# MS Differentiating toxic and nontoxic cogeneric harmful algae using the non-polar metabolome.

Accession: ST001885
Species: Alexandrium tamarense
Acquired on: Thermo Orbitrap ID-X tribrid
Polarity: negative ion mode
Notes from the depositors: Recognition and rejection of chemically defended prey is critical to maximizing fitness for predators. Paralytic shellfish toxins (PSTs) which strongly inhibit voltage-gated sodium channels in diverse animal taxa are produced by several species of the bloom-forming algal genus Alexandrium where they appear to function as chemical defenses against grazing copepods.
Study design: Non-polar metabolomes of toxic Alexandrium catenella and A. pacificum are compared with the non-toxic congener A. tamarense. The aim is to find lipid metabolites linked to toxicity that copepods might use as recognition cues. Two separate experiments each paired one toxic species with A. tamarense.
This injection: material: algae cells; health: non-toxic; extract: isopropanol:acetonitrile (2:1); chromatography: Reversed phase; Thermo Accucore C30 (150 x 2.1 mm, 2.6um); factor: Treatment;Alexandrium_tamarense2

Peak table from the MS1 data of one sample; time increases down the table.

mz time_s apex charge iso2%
961.638 393 5.3e5 1 19
749.703 393 3.6e5 - -
565.556 393 3.5e5 1 -
549.527 393 3.0e5 1 -
563.540 393 2.9e5 - -
847.776 393 2.4e5 1 -
1469.927 393 1.9e5 1 -
911.698 393 1.9e5 1 -
859.776 393 1.7e5 1 -
875.771 393 1.7e5 1 -
1045.456 393 1.7e5 1 -
708.547 393 1.6e5 - -
1349.819 393 1.6e5 1 -
759.724 393 1.5e5 1 -
1099.713 393 1.5e5 1 -
817.729 393 1.5e5 1 -
787.719 393 1.5e5 1 -
889.787 393 1.5e5 1 -
299.099 393 4.9e5 - -
733.543 393 4.5e5 1 -
667.879 393 4.2e5 2 -
1395.348 393 3.9e5 1 -
777.734 393 3.6e5 - -
885.683 393 3.5e5 1 -
819.745 393 3.4e5 1 -
764.722 393 3.3e5 - -
789.734 393 3.1e5 1 -
805.729 393 2.6e5 - -
661.650 393 2.5e5 1 -
769.580 393 2.3e5 1 -
829.620 393 2.1e5 1 -
833.761 393 1.9e5 1 -
1047.454 393 1.8e5 1 -
960.641 393 1.7e5 - -
757.693 393 1.6e5 - -
831.745 393 1.5e5 - -
707.656 393 1.4e5 - -
745.708 394 3.7e5 - -
605.551 394 3.6e5 1 -
345.104 394 2.3e5 - -
